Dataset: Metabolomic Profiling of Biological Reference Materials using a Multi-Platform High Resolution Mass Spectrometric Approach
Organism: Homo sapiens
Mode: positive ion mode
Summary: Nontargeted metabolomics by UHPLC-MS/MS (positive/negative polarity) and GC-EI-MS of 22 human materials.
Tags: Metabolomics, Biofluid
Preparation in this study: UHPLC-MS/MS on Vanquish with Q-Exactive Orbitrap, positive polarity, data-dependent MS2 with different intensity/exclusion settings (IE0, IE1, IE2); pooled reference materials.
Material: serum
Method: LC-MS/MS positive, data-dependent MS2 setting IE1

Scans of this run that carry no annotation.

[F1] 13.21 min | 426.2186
100.1121 215
104.1070 32
148.0885 36
174.1044 120
184.0741 183
245.0464 37
267.0674 106
276.2331 66
277.2157 62
285.0792 58
292.2271 35
294.2427 222
294.2739 30
312.2079 102
330.2190 850
348.1839 83
349.1456 35
366.1963 999
384.2044 50
390.2401 398

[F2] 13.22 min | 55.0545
53.0025 215
53.0389 410
55.0545 999

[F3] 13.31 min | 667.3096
86.0963 42
104.1069 167
184.0733 999
185.0766 73
631.3282 33
667.3004 88

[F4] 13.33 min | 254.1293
78.0105 125
86.0964 107
113.0537 33
124.9997 64
184.0733 999

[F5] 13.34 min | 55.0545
53.0025 203
53.0389 440
55.0545 999

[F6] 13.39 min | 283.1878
57.0703 29
92.0801 63
119.0490 112
134.1341 27
181.1419 28
184.0732 155
219.1008 33
283.1878 999

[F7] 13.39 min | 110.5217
72.9371 39
77.9986 49
87.0040 999
88.0042 339
90.9476 31
96.0093 224
97.0095 391
106.0147 41

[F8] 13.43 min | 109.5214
72.9370 39
77.9985 45
86.0063 36
87.0040 999
90.9475 33
96.0092 299

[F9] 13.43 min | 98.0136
55.9347 93
56.9425 325
70.0653 93
72.9371 492
84.8923 32
86.0062 67
87.0040 999
90.9476 212
92.0800 40
96.0092 356

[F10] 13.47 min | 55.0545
53.0026 194
53.0389 319
55.0545 999

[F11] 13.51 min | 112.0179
59.9305 33
70.9418 361
88.0042 51
88.9523 245
89.0018 753
97.0096 52
98.0072 999
106.9629 69
107.0125 107
110.0252 77

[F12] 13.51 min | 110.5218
72.9371 43
77.9985 44
87.0040 999
88.0041 362
90.9475 38
96.0092 209
97.0095 392
106.0147 37

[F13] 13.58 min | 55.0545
53.0026 143
53.0389 343
55.0546 999

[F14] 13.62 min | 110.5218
72.9370 47
77.9986 52
87.0040 999
88.0042 383
90.9476 35
96.0092 219
97.0095 418
106.0148 38
108.0274 35

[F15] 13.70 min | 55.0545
51.0234 28
53.0026 197
53.0138 34
53.0389 396
55.0545 999

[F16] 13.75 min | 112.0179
59.9305 36
70.9418 120
88.0042 59
88.9520 69
89.0019 772
97.0094 92
98.0072 999
107.0125 162
110.0253 46

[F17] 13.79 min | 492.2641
86.0964 356
95.0856 32
124.9998 69
163.0154 72
184.0733 999
185.0768 69
433.2712 125

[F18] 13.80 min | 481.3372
57.0702 31
71.0855 34
86.0963 109
95.0854 34
104.1068 34
184.0732 999
185.0768 42
313.2733 36
439.3341 35
481.3439 944

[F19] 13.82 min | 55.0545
53.0026 204
53.0389 404
55.0546 999

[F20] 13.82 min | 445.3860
86.0963 80
95.0855 31
124.9998 31
150.0858 40
184.0733 999
185.0768 138
186.0778 46
368.3390 31
385.3664 42
445.3865 370

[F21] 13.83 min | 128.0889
59.0313 55
61.0106 36
62.9899 109
75.0261 44
77.0417 999
79.0210 37
81.0003 165
82.0652 46
93.0366 369
95.0524 46
96.9953 79
105.0730 949
128.0893 81

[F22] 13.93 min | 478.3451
57.0702 31
60.0447 40
69.0698 36
71.0855 33
81.0698 36
83.0854 34
86.0964 186
95.0854 39
104.1067 43
124.9998 44
157.1011 36
175.1119 48
184.0733 999
185.0769 73
337.2725 85
365.3199 420
383.3299 210
419.2561 34
478.3394 764

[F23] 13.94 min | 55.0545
51.0232 18
51.7451 16
53.0025 174
53.0389 344
55.0546 999

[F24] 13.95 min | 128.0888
59.0314 66
62.9899 142
75.0262 78
77.0417 998
79.0210 47
81.0002 174
93.0366 396
96.9951 94
105.0730 999
128.0889 86

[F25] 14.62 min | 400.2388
60.0447 97
83.0853 34
142.1594 33
184.0733 198
263.2371 44
264.2687 58
280.2635 58
298.2739 203
340.2843 999
342.2908 95
362.2661 892
364.2720 82
400.2402 75

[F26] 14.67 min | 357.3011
57.0701 40
86.0966 80
184.0733 999
185.0770 31
236.2370 102
264.2685 504
265.2710 42
316.2394 38

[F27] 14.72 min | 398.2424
71.0856 31
83.0858 33
184.0730 294
280.2639 54
290.0535 34
298.2732 94
340.2842 306
362.2659 999
388.6545 35
398.2421 44

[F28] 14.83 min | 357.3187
57.0702 31
86.0963 35
184.0734 468
236.2368 48
264.2682 236
310.3103 56
311.3135 999
357.3189 211

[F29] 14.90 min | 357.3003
184.0733 114
264.2684 52
310.3104 56
311.3135 999

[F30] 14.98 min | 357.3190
86.0965 34
184.0734 536
236.2368 49
264.2685 263
310.3093 44
311.3136 999
357.3190 192

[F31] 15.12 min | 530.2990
86.0964 47
104.1069 550
184.0733 999
236.2376 42
264.2683 223
476.3144 33
494.3224 39
512.2905 64
530.3004 243

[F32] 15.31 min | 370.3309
57.0701 33
71.0855 38
184.0733 356
185.0775 40
262.2531 57
324.3257 999
370.3310 258

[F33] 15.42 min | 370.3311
57.0702 43
71.0855 32
184.0734 415
185.0767 45
262.2526 45
324.3260 999
370.3311 227

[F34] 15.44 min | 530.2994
86.0962 36
104.1070 624
184.0734 999
236.2365 58
264.2686 272
389.3029 47
476.3114 44
494.3252 65
512.2877 48
530.3010 247

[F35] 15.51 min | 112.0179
56.0044 33
70.0652 40
88.0042 89
89.0018 704
92.0784 63
98.0072 999
107.0124 80
107.9042 41

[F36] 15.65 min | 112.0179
88.0041 71
89.0019 699
97.0096 63
98.0073 999
104.0306 40
107.0124 132
110.0257 105

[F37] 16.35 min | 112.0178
70.0652 38
71.0605 66
87.8760 35
88.0043 58
89.0020 735
97.0094 40
98.0073 999
103.9159 37
107.0125 165

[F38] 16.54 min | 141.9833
59.9306 176
77.9406 34
100.9566 32
118.9673 999
141.9834 64

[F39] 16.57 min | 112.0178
89.0019 899
92.0803 91
97.0096 116
98.0072 999
107.0123 117

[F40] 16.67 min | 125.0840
84.0444 164
98.9841 999
116.9717 114
121.8620 95
